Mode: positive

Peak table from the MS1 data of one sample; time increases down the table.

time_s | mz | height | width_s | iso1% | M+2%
245 | 102.015 | 5.5e1 | 10 | - | -
246 | 757.186 | 1.0e2 | 5 | - | -
246 | 758.204 | 3.8e1 | 4 | - | -
248 | 595.148 | 1.1e2 | 3 | 43 | -
248 | 154.989 | 3.8e1 | 18 | - | -
249 | 698.603 | 8.5e1 | 3 | 99 | -
249 | 339.102 | 4.8e1 | 3 | - | -
249 | 608.137 | 3.5e1 | 3 | - | -
249 | 354.113 | 1.0e2 | 4 | - | -
249 | 207.063 | 1.0e2 | 3 | - | -
249 | 1181.252 | 7.4e1 | 4 | - | -
249 | 1375.295 | 5.0e1 | 6 | 55 | -
251 | 420.997 | 6.1e1 | 4 | - | -
251 | 194.052 | 5.2e1 | 4 | - | -
251 | 379.975 | 5.1e1 | 3 | - | -
251 | 229.974 | 3.7e1 | 3 | - | -
251 | 161.022 | 3.5e1 | 3 | - | -
252 | 1374.321 | 4.1e1 | 4 | - | -
255 | 648.055 | 7.6e1 | 4 | 43 | -
255 | 417.057 | 6.1e1 | 5 | - | -
255 | 487.022 | 4.2e1 | 3 | - | -
256 | 231.048 | 1.0e2 | 5 | - | -
256 | 127.038 | 9.1e1 | 3 | - | -
256 | 377.046 | 8.5e1 | 2 | - | -
256 | 698.142 | 6.9e1 | 4 | - | -
256 | 361.082 | 3.8e1 | 5 | - | -
256 | 376.043 | 5.2e1 | 4 | - | -
256 | 345.109 | 5.0e1 | 4 | - | -
256 | 347.085 | 3.6e1 | 2 | - | -
257 | 1362.329 | 3.6e1 | 3 | - | -
258 | 449.097 | 9.5e1 | 3 | - | -
259 | 625.158 | 4.6e1 | 4 | - | -
260 | 235.553 | 3.4e1 | 2 | - | -
261 | 772.235 | 6.8e1 | 4 | - | -
263 | 520.315 | 4.4e1 | 3 | - | -
264 | 128.951 | 8.0e1 | 38 | 6 | -
264 | 130.006 | 5.0e1 | 4 | - | -
265 | 512.195 | 4.3e1 | 3 | - | -
266 | 535.983 | 1.3e2 | 4 | 47 | -
266 | 455.020 | 1.2e2 | 4 | - | -
266 | 205.044 | 7.0e1 | 3 | - | -
266 | 534.983 | 4.5e1 | 4 | - | -
266 | 453.030 | 3.4e1 | 3 | - | -
267 | 130.065 | 1.1e2 | 3 | - | -
267 | 206.049 | 5.8e1 | 3 | - | -
267 | 479.067 | 4.5e1 | 4 | - | -
267 | 422.005 | 3.8e1 | 4 | - | -
267 | 799.311 | 7.5e1 | 3 | - | -
267 | 421.005 | 7.3e1 | 2 | - | -
267 | 452.019 | 5.4e1 | 4 | - | -
270 | 291.090 | 3.3e1 | 3 | - | -
272 | 130.008 | 6.7e1 | 52 | - | -
272 | 440.102 | 8.6e1 | 4 | - | -
272 | 225.145 | 8.3e1 | 3 | - | -
272 | 564.341 | 3.3e1 | 3 | - | -
273 | 933.232 | 4.2e1 | 4 | - | -
274 | 575.156 | 3.3e1 | 6 | - | -
277 | 435.113 | 4.1e1 | 4 | - | -
279 | 186.956 | 8.3e1 | 51 | - | -
279 | 503.177 | 6.3e1 | 4 | 33 | -
281 | 219.099 | 7.3e1 | 3 | - | -
281 | 102.013 | 5.4e1 | 35 | - | -
283 | 374.133 | 5.2e1 | 3 | - | -
285 | 130.065 | 1.3e2 | 4 | 18 | -
285 | 130.007 | 6.2e1 | 15 | - | -
285 | 310.088 | 5.9e1 | 3 | - | -
285 | 154.991 | 3.6e1 | 5 | - | -
286 | 154.988 | 4.7e1 | 9 | - | -
287 | 130.966 | 9.3e1 | 56 | - | -
287 | 111.979 | 4.3e1 | 5 | - | -
287 | 489.126 | 3.6e1 | 4 | - | -
289 | 128.951 | 8.0e1 | 25 | - | -
290 | 111.019 | 6.5e1 | 62 | - | -
291 | 413.004 | 9.0e1 | 5 | - | -
291 | 411.998 | 7.2e1 | 5 | - | -
292 | 619.059 | 7.7e1 | 4 | - | -
292 | 1048.151 | 6.9e1 | 4 | - | -
292 | 226.080 | 6.1e1 | 5 | - | -
292 | 1075.604 | 4.5e1 | 4 | - | -
292 | 1073.122 | 1.3e2 | 4 | - | -
292 | 531.093 | 1.1e2 | 5 | - | -
292 | 512.190 | 1.1e2 | 4 | - | -
292 | 1413.190 | 1.0e2 | 4 | - | -
292 | 1060.113 | 9.9e1 | 5 | 57 | -
292 | 1399.179 | 8.0e1 | 4 | 80 | -
292 | 391.057 | 8.0e1 | 4 | - | -
292 | 695.120 | 7.9e1 | 5 | - | -
292 | 559.072 | 5.4e1 | 3 | - | -
292 | 713.134 | 4.1e1 | 4 | - | -
292 | 776.071 | 3.7e1 | 4 | - | -
292 | 1218.186 | 3.5e1 | 2 | - | -
293 | 1019.180 | 1.4e2 | 3 | 59 | -
293 | 1038.224 | 1.3e2 | 4 | 50 | -
293 | 719.084 | 1.3e2 | 4 | - | -
293 | 665.108 | 1.3e2 | 4 | 35 | -
293 | 503.101 | 1.1e2 | 3 | - | -
293 | 1021.200 | 1.0e2 | 3 | - | -
293 | 663.099 | 9.9e1 | 5 | - | -
293 | 393.059 | 9.6e1 | 4 | - | -
293 | 331.110 | 8.7e1 | 5 | - | -
293 | 1378.296 | 6.6e1 | 3 | - | -
293 | 885.170 | 6.4e1 | 2 | - | -
293 | 1070.131 | 5.2e1 | 5 | - | -
293 | 426.149 | 5.1e1 | 3 | - | -
293 | 1036.196 | 4.8e1 | 3 | - | -
293 | 870.136 | 4.5e1 | 4 | - | -
293 | 1072.124 | 4.3e1 | 6 | - | -
293 | 878.131 | 4.1e1 | 3 | - | -
293 | 708.101 | 3.5e1 | 4 | - | -
293 | 1044.146 | 3.5e1 | 5 | - | -
293 | 1384.237 | 3.4e1 | 4 | - | -
293 | 364.061 | 3.2e1 | 5 | - | -
293 | 395.002 | 1.3e2 | 5 | - | -
293 | 327.066 | 6.6e1 | 7 | - | -
293 | 809.295 | 6.0e1 | 4 | 49 | -
293 | 356.064 | 4.8e1 | 6 | - | -
293 | 1089.118 | 4.2e1 | 3 | - | -
294 | 1059.105 | 1.2e2 | 5 | - | -
294 | 331.115 | 7.9e1 | 5 | - | -
294 | 355.057 | 7.4e1 | 8 | - | -
294 | 351.007 | 7.2e1 | 6 | - | -
294 | 226.077 | 6.5e1 | 5 | - | -
294 | 257.101 | 5.5e1 | 4 | - | -
294 | 815.124 | 5.4e1 | 3 | - | -
294 | 147.044 | 4.5e1 | 4 | - | -
294 | 439.999 | 3.3e1 | 7 | - | -
295 | 350.000 | 1.1e2 | 6 | - | -
295 | 825.289 | 5.2e1 | 5 | - | -
295 | 464.200 | 5.0e1 | 4 | - | -
295 | 442.123 | 5.2e1 | 2 | - | -
296 | 457.097 | 4.7e1 | 4 | - | -
297 | 733.059 | 1.0e2 | 5 | - | -
297 | 360.109 | 3.8e1 | 5 | - | -
297 | 207.414 | 1.2e2 | 3 | - | -
297 | 372.123 | 1.0e2 | 5 | - | -
297 | 342.077 | 9.0e1 | 4 | - | -
297 | 739.059 | 7.7e1 | 3 | - | -
297 | 529.017 | 7.3e1 | 3 | - | -
297 | 393.993 | 7.3e1 | 6 | - | -
297 | 207.477 | 6.5e1 | 3 | - | -
297 | 437.011 | 6.1e1 | 5 | - | -
297 | 633.080 | 5.6e1 | 3 | - | -
297 | 1019.196 | 3.5e1 | 4 | - | -
297 | 718.029 | 3.4e1 | 6 | - | -
298 | 513.076 | 7.5e1 | 4 | - | -
298 | 229.974 | 6.9e1 | 7 | - | -
298 | 1128.037 | 4.9e1 | 3 | 73 | 46
298 | 545.113 | 4.4e1 | 5 | - | -
298 | 681.126 | 4.2e1 | 4 | - | -
298 | 690.067 | 3.5e1 | 4 | - | -
298 | 176.041 | 3.4e1 | 3 | - | -
301 | 365.032 | 5.0e1 | 3 | - | -
304 | 182.188 | 1.1e2 | 5 | 16 | -
305 | 143.040 | 3.3e1 | 10 | - | -
307 | 335.054 | 5.4e1 | 3 | 23 | -
307 | 559.188 | 3.4e1 | 4 | - | -
307 | 111.983 | 3.4e1 | 21 | - | -
308 | 130.007 | 7.4e1 | 27 | - | -
310 | 207.064 | 5.3e1 | 11 | - | -
310 | 237.109 | 3.8e1 | 4 | - | -
311 | 384.142 | 8.3e1 | 4 | - | -
311 | 518.014 | 5.3e1 | 4 | - | -
312 | 369.110 | 3.4e1 | 4 | - | -
312 | 222.096 | 1.2e2 | 5 | 13 | -
312 | 437.049 | 6.4e1 | 4 | - | -
312 | 400.138 | 5.8e1 | 5 | - | -
313 | 238.090 | 6.4e1 | 6 | - | -
313 | 154.988 | 4.2e1 | 24 | - | -
313 | 188.110 | 6.2e1 | 5 | - | -
314 | 263.968 | 3.3e1 | 4 | - | -
314 | 355.101 | 3.3e1 | 6 | - | -
314 | 182.976 | 3.2e1 | 9 | - | -
317 | 487.115 | 4.9e1 | 5 | - | -
317 | 171.992 | 3.5e1 | 18 | - | -
319 | 823.316 | 4.8e1 | 6 | - | -
319 | 747.301 | 3.9e1 | 6 | - | -
320 | 839.302 | 1.0e2 | 6 | - | -
320 | 840.294 | 3.5e1 | 5 | 46 | -
324 | 502.153 | 4.6e1 | 5 | - | -
324 | 207.063 | 1.1e2 | 7 | - | -
324 | 559.140 | 6.2e1 | 4 | - | -
324 | 638.225 | 5.5e1 | 7 | - | -
325 | 624.199 | 6.6e1 | 4 | - | -
325 | 557.148 | 3.6e1 | 5 | - | -
325 | 615.149 | 5.0e1 | 5 | - | -
326 | 102.013 | 5.8e1 | 74 | - | -
326 | 631.119 | 3.6e1 | 6 | - | -
326 | 692.085 | 4.7e1 | 5 | 67 | -
327 | 111.983 | 4.0e1 | 11 | - | -
327 | 494.103 | 4.5e1 | 4 | - | -
331 | 610.187 | 6.4e1 | 10 | - | -
331 | 159.966 | 3.4e1 | 12 | - | -
332 | 154.986 | 4.8e1 | 10 | - | -
332 | 112.015 | 4.3e1 | 9 | - | -
335 | 143.039 | 3.4e1 | 26 | - | -
338 | 111.983 | 4.5e1 | 5 | - | -
338 | 182.979 | 3.2e1 | 9 | - | -
340 | 575.156 | 1.4e2 | 8 | 31 | -
341 | 204.123 | 3.5e1 | 3 | - | -
342 | 203.129 | 8.3e1 | 6 | - | -
342 | 207.154 | 3.3e1 | 5 | - | -
343 | 617.128 | 3.5e1 | 6 | - | -
343 | 592.162 | 8.2e1 | 3 | - | -
344 | 207.065 | 8.2e1 | 6 | - | -
344 | 351.098 | 5.4e1 | 6 | - | -
344 | 777.306 | 4.1e1 | 7 | - | -
344 | 647.086 | 3.8e1 | 5 | - | -
344 | 593.176 | 3.4e1 | 5 | - | -
345 | 130.008 | 7.2e1 | 40 | - | -
346 | 309.222 | 5.2e1 | 5 | - | -
351 | 111.983 | 3.9e1 | 4 | - | -
352 | 154.987 | 3.9e1 | 7 | - | -
353 | 434.060 | 8.4e1 | 2 | - | -
353 | 516.057 | 5.5e1 | 7 | - | -
353 | 524.119 | 5.2e1 | 3 | - | -
353 | 420.135 | 5.0e1 | 7 | - | -
353 | 502.065 | 6.8e1 | 8 | - | -
353 | 478.108 | 5.8e1 | 7 | 31 | -
353 | 955.200 | 3.7e1 | 6 | - | -
353 | 449.068 | 3.4e1 | 7 | - | -
354 | 414.151 | 1.3e2 | 8 | - | -
354 | 252.104 | 1.2e2 | 9 | 16 | 15
354 | 891.231 | 3.4e1 | 5 | - | -
354 | 422.114 | 1.4e2 | 7 | 26 | -
354 | 434.068 | 7.8e1 | 5 | - | -
354 | 535.016 | 3.9e1 | 6 | - | -
355 | 414.147 | 1.3e2 | 8 | - | -
355 | 531.026 | 4.5e1 | 7 | - | -
355 | 536.017 | 4.8e1 | 5 | - | -
356 | 454.068 | 3.4e1 | 5 | - | -
357 | 575.152 | 5.9e1 | 5 | - | -
358 | 369.110 | 5.0e1 | 4 | - | -
360 | 154.984 | 4.6e1 | 4 | - | -
361 | 182.975 | 4.2e1 | 7 | - | -
361 | 111.984 | 3.9e1 | 8 | - | -
362 | 369.106 | 4.6e1 | 8 | - | -
367 | 186.956 | 9.1e1 | 68 | - | -
367 | 128.951 | 8.7e1 | 80 | - | -
367 | 159.968 | 3.6e1 | 15 | - | -
368 | 336.099 | 4.7e1 | 4 | - | -
369 | 154.991 | 5.3e1 | 10 | - | -
370 | 182.983 | 3.3e1 | 5 | - | -
371 | 576.161 | 4.6e1 | 10 | - | -
373 | 102.015 | 5.7e1 | 13 | - | -
375 | 575.157 | 1.2e2 | 15 | - | -
376 | 143.040 | 4.0e1 | 15 | - | -
378 | 111.984 | 3.5e1 | 24 | - | -
380 | 525.180 | 9.2e1 | 9 | 35 | -
380 | 596.096 | 4.8e1 | 5 | - | -
381 | 182.977 | 4.0e1 | 5 | - | -
382 | 342.256 | 3.5e1 | 9 | - | -
383 | 191.140 | 3.5e1 | 5 | - | -
384 | 158.000 | 1.0e2 | 6 | - | -
386 | 154.992 | 4.4e1 | 5 | - | -
388 | 182.977 | 4.6e1 | 6 | - | -
389 | 186.957 | 8.9e1 | 8 | - | -
389 | 143.040 | 3.3e1 | 9 | - | -
391 | 102.014 | 4.7e1 | 11 | - | -
394 | 186.958 | 9.2e1 | 6 | - | -
399 | 186.955 | 1.1e2 | 15 | - | -
400 | 111.985 | 3.6e1 | 5 | - | -
400 | 154.990 | 5.6e1 | 7 | - | -
402 | 143.039 | 3.5e1 | 13 | - | -
407 | 159.965 | 3.4e1 | 20 | - | -
408 | 182.975 | 3.9e1 | 8 | - | -
409 | 130.008 | 8.7e1 | 125 | - | -
411 | 154.985 | 5.1e1 | 12 | - | -
412 | 143.042 | 3.3e1 | 9 | - | -
417 | 111.985 | 3.9e1 | 8 | - | -
421 | 154.989 | 5.3e1 | 6 | - | -
422 | 158.002 | 1.2e2 | 148 | - | -
422 | 339.212 | 4.3e1 | 7 | - | -
423 | 159.966 | 3.3e1 | 29 | - | -
425 | 321.196 | 4.5e1 | 3 | - | -
425 | 111.983 | 3.9e1 | 7 | - | -
427 | 102.014 | 5.6e1 | 28 | - | -
429 | 154.986 | 5.1e1 | 15 | - | -
430 | 163.038 | 4.5e1 | 11 | - | -
435 | 154.990 | 4.7e1 | 3 | - | -
437 | 112.017 | 5.0e1 | 9 | - | -
441 | 169.980 | 3.2e1 | 7 | - | -
441 | 169.976 | 3.9e1 | 18 | - | -
447 | 154.985 | 5.5e1 | 3 | - | -
449 | 158.003 | 1.2e2 | 187 | - | -
451 | 111.984 | 4.0e1 | 13 | - | -
452 | 154.987 | 5.1e1 | 6 | - | -
452 | 171.990 | 3.5e1 | 6 | - | -
454 | 143.040 | 3.4e1 | 30 | - | -
457 | 128.952 | 9.8e1 | 204 | - | -
460 | 159.966 | 3.9e1 | 24 | - | -
460 | 130.967 | 1.2e2 | 294 | - | -
461 | 111.986 | 4.0e1 | 4 | - | -
461 | 154.990 | 4.9e1 | 13 | - | -
463 | 171.993 | 3.3e1 | 11 | - | -
470 | 154.992 | 5.2e1 | 6 | - | -
472 | 111.983 | 4.9e1 | 25 | - | -
475 | 182.980 | 3.6e1 | 7 | - | -
477 | 482.208 | 7.8e1 | 6 | - | -
477 | 154.991 | 4.6e1 | 3 | - | -
477 | 518.094 | 5.2e1 | 2 | - | -
478 | 335.058 | 3.5e1 | 11 | - | -
479 | 169.978 | 3.5e1 | 32 | - | -
481 | 130.008 | 8.5e1 | 109 | - | -
483 | 518.091 | 3.8e1 | 7 | 47 | -
487 | 228.197 | 3.5e1 | 3 | - | -
495 | 228.194 | 6.4e1 | 20 | - | -
499 | 171.992 | 3.4e1 | 14 | - | -
501 | 154.990 | 5.6e1 | 7 | - | -
510 | 102.013 | 4.5e1 | 12 | - | -
510 | 159.965 | 3.5e1 | 33 | - | -
511 | 184.981 | 3.3e1 | 5 | - | -
522 | 141.960 | 8.4e1 | 22 | - | -
522 | 111.982 | 3.7e1 | 6 | - | -
524 | 169.977 | 3.6e1 | 14 | - | -
529 | 154.988 | 6.3e1 | 31 | - | -
530 | 111.985 | 4.3e1 | 38 | - | -
535 | 121.065 | 1.3e2 | 8 | - | -
535 | 474.235 | 1.1e2 | 9 | 44 | -
535 | 488.248 | 4.4e1 | 4 | - | -
536 | 267.120 | 1.2e2 | 8 | 16 | -
536 | 432.228 | 1.2e2 | 7 | - | -
536 | 409.151 | 8.4e1 | 5 | 30 | -
536 | 486.083 | 6.3e1 | 10 | - | -
536 | 369.161 | 6.0e1 | 9 | - | -
536 | 281.100 | 4.8e1 | 6 | - | -
536 | 455.205 | 3.4e1 | 11 | - | -
539 | 409.156 | 8.0e1 | 11 | - | -
539 | 182.981 | 3.6e1 | 4 | - | -
540 | 487.087 | 3.4e1 | 10 | 35 | -
541 | 790.345 | 5.5e1 | 5 | - | -
541 | 159.966 | 3.6e1 | 5 | - | -
542 | 409.150 | 5.6e1 | 9 | - | -
543 | 389.180 | 5.1e1 | 15 | - | -
543 | 281.097 | 4.1e1 | 10 | - | -
544 | 432.229 | 9.1e1 | 21 | - | -
544 | 141.960 | 7.1e1 | 9 | 16 | -
545 | 486.090 | 4.3e1 | 10 | - | -
545 | 488.254 | 3.3e1 | 8 | - | -
546 | 404.201 | 9.0e1 | 8 | - | -
547 | 154.987 | 4.7e1 | 7 | - | -
548 | 102.015 | 5.9e1 | 35 | - | -
548 | 169.979 | 3.6e1 | 18 | - | -
551 | 419.214 | 6.7e1 | 9 | - | -
552 | 405.201 | 3.2e1 | 4 | - | -
554 | 404.197 | 7.7e1 | 17 | - | -
555 | 186.957 | 1.1e2 | 168 | 12 | -
556 | 389.177 | 4.0e1 | 4 | - | -
557 | 111.981 | 3.6e1 | 7 | - | -
558 | 141.960 | 7.4e1 | 17 | - | -
558 | 267.117 | 4.3e1 | 3 | - | -
559 | 242.281 | 8.0e1 | 15 | 20 | -
560 | 419.219 | 6.9e1 | 9 | - | -
561 | 111.984 | 3.8e1 | 19 | - | -
561 | 474.236 | 6.1e1 | 8 | - | -
561 | 182.973 | 4.7e1 | 3 | - | -
562 | 158.004 | 9.0e1 | 4 | - | -
562 | 419.213 | 5.9e1 | 7 | - | -
564 | 474.236 | 6.1e1 | 8 | 33 | -
564 | 182.977 | 3.8e1 | 4 | - | -
566 | 242.284 | 6.0e1 | 8 | - | -
567 | 169.979 | 3.4e1 | 23 | - | -
571 | 186.957 | 1.1e2 | 70 | - | -
571 | 139.988 | 3.4e1 | 27 | - | -
574 | 242.281 | 4.7e1 | 11 | - | -
577 | 154.988 | 5.3e1 | 10 | - | -
578 | 159.966 | 3.5e1 | 8 | - | -
579 | 139.989 | 4.0e1 | 28 | - | -
581 | 184.985 | 3.3e1 | 3 | - | -
584 | 111.984 | 3.5e1 | 11 | - | -
586 | 154.984 | 4.8e1 | 3 | - | -
586 | 184.980 | 3.7e1 | 4 | - | -
589 | 154.988 | 5.2e1 | 7 | - | -
589 | 184.983 | 3.6e1 | 13 | - | -
589 | 139.985 | 3.3e1 | 12 | - | -
589 | 242.282 | 4.9e1 | 5 | - | -
595 | 149.951 | 3.9e1 | 7 | - | -
596 | 130.008 | 7.2e1 | 47 | - | -
602 | 346.290 | 9.1e1 | 11 | - | -
602 | 135.118 | 3.9e1 | 9 | - | -
603 | 191.179 | 3.5e1 | 21 | - | -
603 | 154.987 | 4.8e1 | 5 | - | -
605 | 102.016 | 3.6e1 | 6 | - | -
606 | 141.962 | 7.0e1 | 6 | - | -
606 | 149.953 | 3.4e1 | 6 | - | -
607 | 184.981 | 3.9e1 | 9 | - | -
609 | 346.288 | 5.8e1 | 7 | - | -
609 | 154.990 | 4.3e1 | 2 | - | -
609 | 135.116 | 3.5e1 | 7 | - | -
612 | 111.984 | 3.5e1 | 16 | - | -
614 | 346.291 | 4.8e1 | 18 | - | -
615 | 154.990 | 4.0e1 | 4 | - | -
619 | 128.952 | 7.0e1 | 91 | - | -
621 | 154.992 | 4.3e1 | 7 | - | -
621 | 149.954 | 3.6e1 | 20 | - | -
622 | 354.278 | 3.7e1 | 13 | - | -
622 | 101.070 | 3.2e1 | 21 | - | -
625 | 184.985 | 4.0e1 | 21 | - | -
626 | 141.959 | 6.8e1 | 41 | - | -
626 | 130.967 | 7.8e1 | 64 | - | -
631 | 154.990 | 4.4e1 | 4 | - | -
